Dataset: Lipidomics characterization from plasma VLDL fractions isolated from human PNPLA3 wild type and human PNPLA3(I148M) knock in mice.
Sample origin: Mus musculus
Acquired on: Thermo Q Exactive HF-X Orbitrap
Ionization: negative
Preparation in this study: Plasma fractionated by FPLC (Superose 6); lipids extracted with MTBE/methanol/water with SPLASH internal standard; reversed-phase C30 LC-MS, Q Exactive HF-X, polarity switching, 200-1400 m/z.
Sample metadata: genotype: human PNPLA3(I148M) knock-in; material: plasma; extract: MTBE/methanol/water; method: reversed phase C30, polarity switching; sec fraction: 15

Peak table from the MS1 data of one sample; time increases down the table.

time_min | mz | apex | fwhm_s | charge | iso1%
12.81 | 576.883 | 5.7e4 | 19 | - | -
12.83 | 294.954 | 8.9e4 | 16 | - | -
12.83 | 362.942 | 8.2e4 | 18 | - | -
12.83 | 287.099 | 7.8e4 | 29 | - | -
12.83 | 870.549 | 7.0e4 | 10 | - | -
12.83 | 202.918 | 5.3e4 | 9 | - | -
12.84 | 640.811 | 7.1e4 | 10 | - | -
12.86 | 414.986 | 4.5e4 | 10 | - | -
12.87 | 735.583 | 8.1e4 | 18 | - | -
12.87 | 455.412 | 7.5e4 | 8 | - | -
12.87 | 481.464 | 5.6e4 | 7 | - | -
12.87 | 758.942 | 4.7e4 | 7 | - | -
12.89 | 828.577 | 1.2e5 | 15 | 1 | 61
12.89 | 357.117 | 7.9e4 | 10 | - | -
12.89 | 840.947 | 7.3e4 | 25 | - | -
12.89 | 456.898 | 6.3e4 | 9 | - | -
12.90 | 249.214 | 1.1e5 | 12 | - | -
12.92 | 253.145 | 9.0e4 | 19 | - | -
12.92 | 219.098 | 6.4e4 | 11 | - | -
12.92 | 235.919 | 5.9e4 | 9 | - | -
12.93 | 224.987 | 9.3e4 | 4 | - | -
12.93 | 346.997 | 6.4e4 | 18 | - | -
12.93 | 200.919 | 5.7e4 | 14 | - | -
12.96 | 453.431 | 8.8e4 | 12 | - | -
12.96 | 247.794 | 8.3e4 | 64 | - | -
12.96 | 218.078 | 6.2e4 | 4 | - | -
13.00 | 350.867 | 1.4e5 | 11 | - | -
13.00 | 212.965 | 7.6e4 | 9 | - | -
13.02 | 248.937 | 1.9e5 | 26 | - | -
13.02 | 278.111 | 7.0e4 | 13 | - | -
13.02 | 582.882 | 5.6e4 | 8 | - | -
13.03 | 339.905 | 1.2e5 | 45 | - | -
13.03 | 301.526 | 6.0e4 | 22 | - | -
13.05 | 838.949 | 8.7e4 | 15 | - | -
13.06 | 624.859 | 1.1e5 | 30 | - | -
13.08 | 710.651 | 6.8e4 | 8 | - | -
13.09 | 280.090 | 8.7e4 | 40 | - | -
13.09 | 576.883 | 8.3e4 | 25 | - | -
13.09 | 238.008 | 8.2e4 | 6 | - | -
13.09 | 331.113 | 7.3e4 | 20 | - | -
13.09 | 701.586 | 7.0e4 | 25 | - | -
13.09 | 314.109 | 4.7e4 | 4 | - | -
13.11 | 207.931 | 1.8e5 | 47 | - | -
13.11 | 236.930 | 1.6e5 | 9 | - | -
13.11 | 414.125 | 1.2e5 | 18 | - | -
13.11 | 314.909 | 1.2e5 | 12 | - | -
13.11 | 372.127 | 9.2e4 | 44 | - | -
13.11 | 299.919 | 9.0e4 | 16 | - | -
13.11 | 616.870 | 8.7e4 | 42 | - | -
13.11 | 506.872 | 6.8e4 | 23 | - | -
13.12 | 248.829 | 1.2e5 | 42 | - | -
13.12 | 455.412 | 1.1e5 | 25 | - | -
13.12 | 287.099 | 1.0e5 | 47 | - | -
13.12 | 642.808 | 9.2e4 | 18 | - | -
13.12 | 358.087 | 7.2e4 | 5 | - | -
13.12 | 481.464 | 7.2e4 | 14 | - | -
13.12 | 315.082 | 7.0e4 | 9 | - | -
13.14 | 355.087 | 1.3e5 | 15 | - | -
13.14 | 514.922 | 1.1e5 | 11 | - | -
13.14 | 534.932 | 9.6e4 | 21 | - | -
13.14 | 844.950 | 9.6e4 | 16 | - | -
13.14 | 948.606 | 8.6e4 | 7 | - | -
13.14 | 218.078 | 8.5e4 | 15 | - | -
13.14 | 471.943 | 8.1e4 | 8 | - | -
13.14 | 325.184 | 7.3e4 | 17 | - | -
13.14 | 262.990 | 6.4e4 | 23 | - | -
13.15 | 538.861 | 1.9e5 | 14 | - | -
13.15 | 443.152 | 1.5e5 | 15 | - | -
13.15 | 536.864 | 1.4e5 | 17 | - | -
13.15 | 550.946 | 1.4e5 | 19 | - | -
13.15 | 453.432 | 1.3e5 | 15 | - | -
13.15 | 656.823 | 1.3e5 | 37 | - | -
13.15 | 540.924 | 1.2e5 | 18 | - | -
13.15 | 500.907 | 1.2e5 | 7 | - | -
13.15 | 508.894 | 1.1e5 | 9 | - | -
13.15 | 458.895 | 1.0e5 | 14 | - | -
13.15 | 602.854 | 9.6e4 | 31 | - | -
13.15 | 658.820 | 9.2e4 | 15 | - | -
13.15 | 527.467 | 8.5e4 | 9 | - | -
13.15 | 411.385 | 8.4e4 | 45 | - | -
13.15 | 640.810 | 7.9e4 | 35 | - | -
13.15 | 315.103 | 7.9e4 | 14 | - | -
13.15 | 397.369 | 7.8e4 | 11 | - | -
13.15 | 499.436 | 7.6e4 | 8 | - | -
13.15 | 548.948 | 7.2e4 | 18 | - | -
13.15 | 586.839 | 7.1e4 | 16 | - | -
13.16 | 550.880 | 1.9e5 | 11 | - | -
13.16 | 299.098 | 1.9e5 | 18 | - | -
13.16 | 1001.569 | 1.6e5 | 8 | 1 | 56
13.16 | 568.893 | 1.5e5 | 17 | - | -
13.16 | 344.091 | 1.1e5 | 17 | - | -
13.16 | 466.945 | 1.1e5 | 18 | - | -
13.16 | 522.911 | 9.7e4 | 11 | - | -
13.16 | 492.856 | 9.2e4 | 12 | - | -
13.16 | 864.588 | 8.6e4 | 10 | - | -
13.16 | 588.836 | 8.1e4 | 14 | - | -
13.16 | 209.154 | 7.6e4 | 19 | - | -
13.16 | 460.892 | 7.5e4 | 12 | - | -
13.16 | 995.552 | 7.4e4 | 12 | - | -
13.16 | 494.853 | 6.9e4 | 18 | - | -
13.16 | 480.961 | 5.8e4 | 10 | - | -
13.16 | 574.819 | 5.7e4 | 4 | - | -
13.16 | 356.144 | 5.3e4 | 10 | - | -
13.18 | 536.930 | 1.7e5 | 15 | - | -
13.18 | 688.959 | 1.6e5 | 13 | - | -
13.18 | 770.962 | 1.3e5 | 14 | - | -
13.18 | 927.564 | 1.2e5 | 11 | 1 | 63
13.18 | 455.152 | 1.1e5 | 18 | - | -
13.18 | 610.843 | 1.1e5 | 30 | - | -
13.18 | 486.952 | 1.0e5 | 11 | - | -
13.18 | 795.594 | 9.7e4 | 4 | - | -
13.18 | 456.898 | 9.5e4 | 15 | - | -
13.18 | 548.883 | 7.8e4 | 7 | - | -
13.18 | 638.814 | 7.8e4 | 20 | - | -
13.18 | 231.110 | 6.7e4 | 17 | - | -
13.18 | 1069.555 | 6.6e4 | 9 | - | -
13.18 | 472.911 | 5.7e4 | 12 | - | -
13.19 | 554.874 | 1.8e5 | 15 | - | -
13.19 | 540.859 | 1.7e5 | 13 | - | -
13.19 | 538.927 | 1.6e5 | 25 | - | -
13.19 | 880.618 | 1.5e5 | 11 | 1 | 52
13.19 | 793.630 | 1.4e5 | 8 | - | -
13.19 | 590.898 | 8.4e4 | 22 | - | -
13.19 | 216.118 | 7.5e4 | 13 | - | -
13.19 | 228.980 | 5.7e4 | 8 | - | -
13.21 | 787.577 | 1.3e5 | 10 | 1 | 63
13.21 | 290.119 | 1.2e5 | 12 | - | -
13.21 | 814.601 | 1.2e5 | 13 | - | -
13.21 | 556.872 | 1.0e5 | 11 | - | -
13.21 | 573.892 | 7.5e4 | 7 | - | -
13.21 | 230.098 | 7.5e4 | 11 | - | -
13.21 | 634.881 | 7.3e4 | 9 | - | -
13.21 | 357.153 | 6.7e4 | 12 | - | -
13.22 | 369.103 | 1.6e5 | 18 | - | -
13.22 | 267.068 | 1.3e5 | 83 | - | -
13.22 | 472.936 | 1.2e5 | 14 | - | -
13.22 | 457.167 | 1.2e5 | 18 | - | -
13.22 | 490.859 | 8.3e4 | 11 | - | -
13.22 | 731.623 | 8.2e4 | 10 | - | -
13.22 | 329.159 | 6.4e4 | 35 | - | -
13.22 | 632.883 | 6.3e4 | 11 | - | -
13.24 | 386.130 | 1.2e5 | 12 | - | -
13.24 | 772.959 | 1.0e5 | 9 | - | -
13.24 | 467.448 | 8.9e4 | 20 | - | -
13.24 | 554.939 | 7.8e4 | 14 | - | -
13.24 | 400.109 | 6.8e4 | 17 | - | -
13.24 | 794.633 | 6.8e4 | 12 | - | -
13.24 | 227.028 | 4.9e4 | 8 | - | -
13.25 | 367.135 | 1.5e5 | 15 | - | -
13.25 | 287.070 | 1.2e5 | 21 | - | -
13.25 | 828.578 | 1.1e5 | 11 | - | -
13.25 | 413.091 | 9.2e4 | 21 | - | -
13.25 | 542.855 | 8.1e4 | 17 | - | -
13.25 | 342.053 | 6.8e4 | 12 | - | -
13.27 | 300.082 | 9.4e4 | 30 | - | -
13.27 | 294.954 | 8.1e4 | 27 | - | -
13.27 | 735.583 | 7.9e4 | 21 | - | -
13.28 | 249.964 | 1.5e5 | 8 | - | -
13.28 | 317.097 | 1.1e5 | 31 | - | -
13.28 | 315.082 | 8.1e4 | 11 | - | -
13.28 | 229.108 | 4.6e4 | 5 | - | -
13.30 | 314.109 | 5.7e4 | 9 | - | -
13.31 | 278.111 | 6.2e4 | 8 | - | -
13.33 | 303.914 | 1.3e5 | 41 | - | -
13.33 | 248.830 | 9.4e4 | 33 | - | -
13.33 | 285.909 | 9.0e4 | 13 | - | -
13.33 | 235.919 | 7.7e4 | 48 | - | -
13.34 | 315.103 | 7.1e4 | 4 | - | -
13.34 | 384.084 | 5.4e4 | 8 | - | -
13.36 | 756.946 | 9.1e4 | 9 | - | -
13.37 | 243.060 | 1.2e5 | 104 | - | -
13.37 | 840.946 | 8.2e4 | 51 | - | -
13.39 | 339.904 | 1.2e5 | 17 | - | -
13.39 | 636.879 | 5.3e4 | 9 | - | -
13.39 | 920.954 | 5.1e4 | 5 | - | -
13.40 | 701.585 | 7.4e4 | 16 | - | -
13.40 | 397.369 | 7.2e4 | 9 | - | -
13.40 | 314.910 | 6.8e4 | 12 | - | -
13.42 | 350.868 | 1.8e5 | 4 | - | -
13.42 | 231.048 | 7.2e4 | 33 | - | -
13.42 | 346.998 | 5.3e4 | 9 | - | -
13.43 | 582.909 | 1.1e5 | 49 | - | -
13.43 | 573.892 | 6.1e4 | 9 | - | -
13.43 | 301.115 | 6.0e4 | 12 | - | -
13.45 | 249.964 | 1.4e5 | 18 | - | -
13.45 | 458.895 | 7.3e4 | 8 | - | -
13.46 | 708.547 | 1.1e5 | 7 | - | -
13.46 | 353.955 | 7.8e4 | 21 | - | -
13.46 | 466.945 | 6.4e4 | 11 | - | -
13.49 | 719.588 | 8.1e4 | 32 | - | -
13.49 | 315.082 | 6.6e4 | 13 | - | -
13.49 | 301.524 | 5.6e4 | 8 | - | -
13.50 | 218.078 | 5.8e4 | 8 | - | -
13.50 | 376.068 | 5.4e4 | 14 | - | -
13.52 | 299.919 | 1.6e5 | 5 | - | -
13.52 | 362.942 | 7.5e4 | 28 | - | -
13.52 | 346.997 | 6.5e4 | 7 | - | -
13.52 | 399.960 | 5.9e4 | 13 | - | -
13.52 | 634.881 | 5.5e4 | 16 | - | -
13.55 | 239.903 | 6.3e4 | 4 | - | -
